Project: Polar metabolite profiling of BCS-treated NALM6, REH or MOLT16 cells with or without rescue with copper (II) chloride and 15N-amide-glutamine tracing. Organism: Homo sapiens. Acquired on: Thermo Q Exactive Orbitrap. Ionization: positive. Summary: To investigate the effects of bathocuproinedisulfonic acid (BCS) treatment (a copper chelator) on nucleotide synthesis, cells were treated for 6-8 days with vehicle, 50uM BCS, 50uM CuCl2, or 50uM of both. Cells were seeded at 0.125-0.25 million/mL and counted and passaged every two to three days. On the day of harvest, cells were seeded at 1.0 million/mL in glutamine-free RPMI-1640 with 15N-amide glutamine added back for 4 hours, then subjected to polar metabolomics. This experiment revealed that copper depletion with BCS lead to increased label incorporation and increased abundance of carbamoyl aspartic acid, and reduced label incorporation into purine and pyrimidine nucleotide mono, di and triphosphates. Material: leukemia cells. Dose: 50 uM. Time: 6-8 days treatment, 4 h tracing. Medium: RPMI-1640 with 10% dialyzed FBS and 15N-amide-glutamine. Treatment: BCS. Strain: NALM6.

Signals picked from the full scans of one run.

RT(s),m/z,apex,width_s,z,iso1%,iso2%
134,181.109,7.9e5,7,-,-,-
134,138.066,7.8e5,6,-,-,-
134,220.119,7.6e5,7,-,-,-
134,139.098,7.5e5,6,-,-,-
134,202.109,7.5e5,6,-,-,-
134,167.093,7.2e5,6,-,-,-
134,155.093,7.0e5,6,-,-,-
134,126.066,6.9e5,6,-,-,-
134,145.097,6.7e5,6,-,-,-
134,165.077,6.5e5,7,-,-,-
134,148.087,6.2e5,6,-,-,-
134,190.109,6.1e5,6,-,-,-
134,170.093,6.1e5,6,-,-,-
134,150.103,6.0e5,6,-,-,-
134,206.104,5.9e5,9,-,-,-
134,176.093,5.7e5,6,-,-,-
134,194.104,5.7e5,6,-,-,-
134,115.087,5.6e5,6,-,-,-
134,156.077,5.6e5,6,-,-,-
134,139.087,5.5e5,6,-,-,-
134,164.093,5.5e5,6,-,-,-
134,164.082,5.4e5,6,-,-,-
134,161.082,5.3e5,6,-,-,-
134,217.119,5.3e5,9,-,-,-
134,205.108,5.3e5,6,-,-,-
134,123.067,5.3e5,7,-,-,-
134,191.093,5.3e5,6,-,-,-
134,177.114,5.1e5,6,-,-,-
134,232.119,5.1e5,13,-,-,-
134,141.077,4.8e5,7,-,-,-
134,117.066,4.6e5,6,-,-,-
134,209.103,4.6e5,15,-,-,-
134,218.103,4.5e5,9,-,-,-
134,134.071,4.4e5,12,-,-,-
134,178.098,4.3e5,7,-,-,-
134,207.124,4.2e5,6,-,-,-
134,208.119,4.1e5,9,-,-,-
134,131.082,4.0e5,6,-,-,-
134,188.093,3.9e5,7,-,-,-
134,197.104,3.9e5,13,-,-,-
134,87.055,3.8e5,9,-,-,-
134,153.077,3.6e5,15,-,-,-
134,192.125,3.6e5,7,-,-,-
134,234.134,3.5e5,10,-,-,-
134,84.056,3.4e5,9,-,-,-
134,216.124,3.3e5,12,-,-,-
134,184.108,3.3e5,6,-,-,-
134,187.098,3.2e5,7,-,-,-
134,195.088,3.2e5,12,-,-,-
134,189.114,3.2e5,9,-,-,-
134,193.144,3.1e5,16,-,-,-
134,150.066,2.8e5,26,-,-,-
134,223.119,2.8e5,15,-,-,-
134,114.066,2.7e5,10,-,-,-
134,302.242,2.5e5,21,-,-,-
134,312.114,1.5e5,122,-,-,-
134,128.071,1.5e5,118,-,-,-
134,128.107,1.4e5,121,-,-,-
136,344.226,5.1e5,19,-,-,-
136,343.294,4.2e5,22,-,-,-
136,172.142,1.2e5,13,-,-,-
136,203.063,1.1e5,15,-,-,-
137,212.165,7.1e5,18,-,-,-
137,230.175,3.9e5,13,-,-,-
137,236.047,1.8e5,16,-,-,-
137,288.289,1.2e5,16,-,-,-
139,183.102,1.6e5,24,-,-,-
139,135.102,1.6e5,15,-,-,-
139,219.113,1.4e5,15,-,-,-
139,516.009,1.3e5,7,-,-,-
139,502.244,1.3e5,115,-,-,-
139,200.165,1.2e5,73,-,-,-
140,283.174,4.1e5,16,-,-,-
140,297.134,1.4e5,92,-,-,-
140,400.242,1.3e5,13,-,-,-
140,839.555,1.1e5,15,-,-,-
142,222.032,5.6e5,12,-,-,-
142,300.200,5.6e5,16,-,-,-
142,157.136,3.8e5,18,-,-,-
142,427.094,2.2e5,9,-,-,-
142,224.029,1.8e5,9,-,-,-
142,219.057,1.7e5,12,-,-,-
142,247.088,1.3e5,103,-,-,-
142,156.138,1.2e5,16,-,-,-
142,274.273,1.2e5,15,-,-,-
142,156.081,1.0e5,12,-,-,-
143,180.102,1.9e5,40,-,-,-
143,137.060,9.5e4,12,-,-,-
143,755.569,9.4e4,15,-,-,-
145,445.051,5.2e5,9,-,-,-
145,256.175,4.8e5,10,-,-,-
145,196.097,3.3e5,22,-,-,-
145,302.195,1.8e5,10,-,-,-
145,406.998,1.3e5,13,-,-,-
145,164.144,1.1e5,114,-,-,-
146,198.149,4.0e5,7,-,-,-
146,221.170,2.6e5,15,-,-,-
146,216.159,1.8e5,7,-,-,-
146,174.149,1.7e5,18,-,-,-
146,136.076,1.6e5,33,-,-,-
146,184.170,1.4e5,18,-,-,-
148,287.232,3.3e5,6,-,-,-
148,212.149,3.2e5,16,-,-,-
148,133.076,2.8e5,12,-,-,-
148,177.066,1.6e5,10,-,-,-
148,133.086,1.5e5,37,-,-,-
149,471.070,2.3e5,22,-,-,-
152,121.076,3.6e5,43,-,-,-
152,369.350,1.1e5,27,-,-,-
152,211.097,1.1e5,16,-,-,-
152,210.013,9.3e4,6,-,-,-
154,178.123,6.0e5,136,-,-,-
154,208.016,2.3e5,19,-,-,-
154,305.249,1.1e5,18,-,-,-
154,155.107,1.1e5,61,-,-,-
154,285.228,1.1e5,15,-,-,-
155,138.092,2.0e5,45,-,-,-
155,818.634,1.7e5,43,-,-,-
155,172.097,8.6e4,13,-,-,-
157,294.053,3.0e5,24,-,-,-
157,274.273,9.2e4,16,-,-,-
157,99.075,9.1e4,12,-,-,-
160,431.035,4.2e5,33,1,25,-
160,178.109,3.4e5,28,-,-,-
160,194.104,3.2e5,13,-,-,-
160,173.082,1.9e5,36,-,-,-
160,119.082,1.8e5,16,-,-,-
160,194.081,1.7e5,22,-,-,-
160,183.088,1.6e5,24,-,-,-
160,211.119,1.5e5,42,-,-,-
160,236.114,1.4e5,37,-,-,-
160,129.066,1.2e5,10,-,-,-
160,203.093,1.2e5,12,-,-,-
160,231.135,1.2e5,21,-,-,-
160,180.125,1.1e5,12,-,-,-
160,250.129,1.0e5,7,-,-,-
160,108.056,9.3e4,21,-,-,-
160,191.129,8.9e4,55,-,-,-
161,128.118,4.4e5,25,-,-,-
161,89.060,1.6e5,34,-,-,-
161,127.050,1.1e5,10,-,-,-
161,196.108,1.0e5,48,-,-,-
162,168.123,5.7e5,19,-,-,-
162,366.074,1.7e5,27,-,-,-
162,468.974,8.9e4,40,-,-,-
164,170.045,5.9e5,25,-,-,-
164,298.096,4.7e5,27,-,-,-
164,130.086,4.0e5,46,-,-,-
164,188.056,3.5e5,31,-,-,-
164,172.108,1.3e5,18,-,-,-
164,229.119,1.2e5,19,-,-,-
164,244.119,1.2e5,52,-,-,-
164,156.139,1.1e5,33,-,-,-
164,155.129,1.1e5,16,-,-,-
164,273.145,1.0e5,16,-,-,-
164,228.124,1.0e5,22,-,-,-
164,136.062,9.0e4,45,-,-,-
164,160.087,8.3e4,21,-,-,-
165,233.114,1.2e5,15,-,-,-
165,196.120,1.1e5,56,-,-,-
165,300.090,1.0e5,6,-,-,-
165,113.090,8.8e4,15,-,-,-
167,206.066,1.0e5,19,-,-,-
167,798.627,7.5e4,19,-,-,-
168,800.611,1.0e5,24,-,-,-
168,283.091,9.0e4,6,-,-,-
170,234.134,1.8e5,27,-,-,-
170,100.076,1.8e5,64,-,-,-
170,142.061,1.7e5,28,-,-,-
170,222.135,1.6e5,45,-,-,-
170,246.134,1.6e5,37,-,-,-
170,158.093,1.5e5,58,-,-,-
170,190.098,1.3e5,48,-,-,-
170,217.108,1.3e5,46,-,-,-
170,169.097,1.3e5,30,-,-,-
170,219.124,1.3e5,21,-,-,-
170,114.103,1.3e5,40,-,-,-
170,144.077,1.2e5,54,-,-,-
170,247.130,1.2e5,19,-,-,-
170,157.097,1.1e5,30,-,-,-
170,243.134,1.1e5,24,-,-,-
170,328.109,9.6e4,37,-,-,-
170,294.115,8.9e4,12,-,-,-
170,130.123,7.3e4,12,-,-,-
171,208.155,1.7e5,19,-,-,-
171,142.087,8.0e4,18,-,-,-
173,227.066,2.7e5,19,-,-,-
173,689.553,9.9e4,16,-,-,-
173,91.054,8.5e4,40,-,-,-
173,197.092,7.8e4,21,-,-,-
174,102.055,5.4e5,36,-,-,-
176,134.081,3.5e5,16,-,-,-
176,256.092,2.3e5,22,-,-,-
176,183.077,1.1e5,40,-,-,-
177,355.062,1.7e5,21,-,-,-
177,475.073,1.7e5,13,-,-,-
179,341.042,4.0e5,19,-,-,-
179,200.056,1.5e5,24,-,-,-
179,323.032,1.3e5,18,-,-,-
179,234.077,1.2e5,46,-,-,-
